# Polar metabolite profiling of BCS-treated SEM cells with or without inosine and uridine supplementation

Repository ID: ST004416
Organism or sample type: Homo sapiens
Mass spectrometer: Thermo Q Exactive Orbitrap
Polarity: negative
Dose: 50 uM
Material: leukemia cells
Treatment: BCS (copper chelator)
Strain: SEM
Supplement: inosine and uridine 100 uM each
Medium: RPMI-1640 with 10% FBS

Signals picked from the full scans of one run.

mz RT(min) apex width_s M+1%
135.058 15.36 2.1e4 28 -
335.008 15.38 2.0e5 29 -
271.987 15.38 9.3e4 18 -
337.898 15.38 2.1e4 16 -
129.021 15.40 1.1e6 8 -
89.024 15.40 5.2e5 38 -
245.954 15.40 9.2e4 27 -
358.881 15.40 4.1e4 135 -
170.997 15.40 3.0e4 41 -
134.917 15.40 2.8e4 39 -
492.864 15.40 2.7e4 11 -
199.955 15.40 2.4e4 7 -
139.011 15.40 2.4e4 7 -
127.053 15.40 2.4e4 7 -
141.003 15.42 1.3e5 17 -
365.994 15.44 6.3e4 23 -
184.992 15.44 5.3e4 24 -
175.033 15.44 5.1e4 32 -
337.042 15.44 3.6e4 11 -
351.057 15.44 3.5e4 25 -
487.200 15.44 2.9e4 28 -
213.187 15.44 2.7e4 35 -
174.964 15.44 2.7e4 29 -
341.109 15.44 2.6e4 5 -
426.022 15.44 2.4e4 23 -
198.987 15.46 2.8e4 27 -
128.009 15.46 2.8e4 17 -
142.052 15.46 2.2e4 16 -
182.995 15.46 2.1e4 16 -
389.048 15.48 3.6e4 15 -
293.997 15.48 1.9e4 7 -
152.048 15.48 1.9e4 13 -
444.948 15.50 3.2e5 24 19
138.003 15.50 7.1e4 33 -
238.892 15.50 2.6e4 12 -
145.985 15.50 2.2e4 16 -
144.977 15.50 2.2e4 12 -
173.047 15.50 2.1e4 8 -
189.041 15.50 2.1e4 13 -
593.977 15.50 1.9e4 15 -
444.965 15.52 8.0e4 17 -
229.959 15.52 3.4e4 98 -
185.156 15.52 3.1e4 42 -
549.933 15.52 3.0e4 24 -
258.894 15.52 2.8e4 23 -
391.982 15.52 2.2e4 19 -
112.989 15.54 2.2e5 10 -
157.015 15.54 5.3e4 8 -
333.010 15.54 3.3e4 32 -
408.003 15.54 3.3e4 17 -
428.933 15.54 3.0e4 117 -
151.041 15.54 2.4e4 29 -
336.898 15.56 7.6e4 142 -
181.015 15.56 2.8e4 118 -
328.031 15.56 2.3e4 10 -
359.026 15.58 5.6e4 21 -
185.970 15.58 2.1e4 13 -
207.015 15.60 5.0e4 29 -
781.960 15.60 3.3e4 33 -
288.975 15.60 2.8e4 109 -
138.972 15.60 2.5e4 33 -
385.062 15.62 5.9e4 61 -
356.976 15.62 4.5e4 29 -
282.993 15.62 3.6e4 95 -
217.977 15.62 3.5e4 134 -
339.057 15.62 3.5e4 49 -
217.036 15.62 3.1e4 41 -
174.938 15.62 2.9e4 96 -
376.861 15.62 2.2e4 11 -
259.046 15.62 2.1e4 21 -
389.475 15.64 1.6e5 25 35
430.864 15.64 2.9e4 110 -
77.970 15.64 2.3e4 19 -
136.941 15.64 2.2e4 10 -
275.041 15.64 2.1e4 10 -
129.021 15.66 1.2e6 19 -
112.989 15.66 2.0e5 7 -
277.943 15.66 1.9e5 87 -
394.938 15.66 7.5e4 207 -
360.971 15.66 2.3e4 15 -
80.965 15.68 6.6e5 5 -
779.962 15.68 1.2e5 34 -
394.944 15.68 6.2e4 21 -
157.015 15.68 5.3e4 16 -
401.036 15.68 2.9e4 13 -
293.997 15.68 2.6e4 6 -
244.994 15.68 2.6e4 13 -
143.036 15.68 2.6e4 13 -
184.026 15.68 2.5e4 44 -
274.880 15.68 2.4e4 42 -
239.140 15.68 2.4e4 8 -
380.863 15.68 2.0e4 12 -
360.888 15.68 2.0e4 18 -
790.941 15.70 7.5e4 42 -
340.204 15.70 4.9e4 89 -
371.975 15.70 2.9e4 74 -
492.864 15.70 2.6e4 22 -
216.993 15.70 2.6e4 25 -
335.902 15.70 2.5e4 79 -
277.056 15.70 2.1e4 33 -
394.756 15.70 2.0e4 33 -
314.006 15.72 3.2e4 44 -
156.945 15.72 3.1e4 50 -
187.062 15.72 2.6e4 89 -
184.962 15.72 2.6e4 46 -
193.025 15.72 2.1e4 10 -
137.942 15.72 2.0e4 12 -
80.965 15.74 7.1e5 11 -
780.965 15.74 5.0e4 35 -
586.993 15.74 3.6e4 51 -
485.134 15.74 2.6e4 64 -
206.031 15.74 2.4e4 41 -
149.037 15.74 2.4e4 7 -
139.011 15.74 2.3e4 17 -
233.031 15.74 2.3e4 13 -
241.029 15.74 2.2e4 6 -
197.997 15.74 2.1e4 24 -
108.023 15.74 2.1e4 16 -
247.987 15.76 3.1e4 34 -
222.983 15.76 2.8e4 74 -
123.030 15.78 2.2e4 29 -
127.078 15.78 2.1e4 8 -
89.024 15.80 5.1e5 12 -
390.474 15.80 3.9e4 25 -
350.861 15.80 3.6e4 63 -
196.904 15.80 3.3e4 67 -
269.212 15.80 2.7e4 49 -
155.011 15.80 2.6e4 17 -
150.003 15.80 2.5e4 33 -
380.863 15.80 2.2e4 10 -
179.036 15.80 2.2e4 10 -
151.995 15.80 2.1e4 13 -
363.977 15.82 2.8e5 22 13
112.989 15.82 1.9e5 28 -
188.983 15.82 3.6e4 38 -
426.022 15.82 2.1e4 6 -
129.021 15.84 1.2e6 13 -
570.998 15.84 1.5e5 68 25
405.031 15.84 1.0e5 17 21
175.033 15.84 5.0e4 49 -
253.002 15.84 3.7e4 84 -
791.944 15.84 2.9e4 35 -
293.997 15.84 2.5e4 24 -
123.021 15.84 2.2e4 27 -
200.003 15.84 2.2e4 18 -
394.986 15.86 7.1e4 28 -
501.216 15.86 4.4e4 55 -
111.030 15.86 2.2e4 19 -
287.004 15.86 2.2e4 21 -
336.327 15.86 2.1e4 16 -
139.053 15.86 2.1e4 8 -
207.013 15.88 4.0e4 57 -
309.985 15.88 3.2e4 24 -
151.052 15.88 2.8e4 34 -
83.025 15.88 2.7e4 13 -
420.855 15.88 2.0e4 5 -
123.058 15.90 2.6e4 109 -
261.061 15.90 1.9e4 7 -
80.965 15.92 7.2e5 6 -
94.977 15.92 2.6e4 28 -
353.975 15.94 2.8e4 11 -
174.963 15.94 2.6e4 18 -
206.031 15.94 2.6e4 40 -
260.918 15.94 2.4e4 34 -
151.041 15.94 2.4e4 21 -
135.058 15.94 2.4e4 26 -
166.045 15.94 2.0e4 64 -
224.057 15.94 1.9e4 13 -
89.024 15.96 5.0e5 24 4
309.916 15.96 3.7e4 135 -
194.047 15.96 2.8e4 162 -
130.089 15.96 2.6e4 27 -
383.983 15.96 2.0e4 15 -
80.965 15.98 6.3e5 6 -
381.988 15.98 3.2e5 21 -
173.047 15.98 2.9e4 99 -
199.955 15.98 2.8e4 12 -
450.948 15.98 2.5e4 24 -
394.930 15.98 2.5e4 11 -
260.929 15.98 2.0e4 35 -
499.149 16.00 3.3e4 79 -
330.980 16.00 2.9e4 51 -
408.900 16.00 2.4e4 11 -
278.947 16.00 2.0e4 18 -
398.966 16.02 2.4e4 32 -
169.099 16.02 2.2e4 6 -
163.053 16.02 2.0e4 9 -
145.985 16.02 2.0e4 8 -
176.943 16.02 2.0e4 29 -
139.977 16.02 1.9e4 17 -
396.970 16.04 1.3e5 15 -
382.991 16.04 5.2e4 19 -
550.919 16.04 3.2e4 73 -
487.200 16.04 2.7e4 18 -
333.019 16.04 2.4e4 7 -
153.993 16.04 2.4e4 49 -
175.033 16.06 4.9e4 44 -
242.962 16.06 2.7e4 41 -
152.048 16.06 2.5e4 19 -
326.052 16.06 2.5e4 18 -
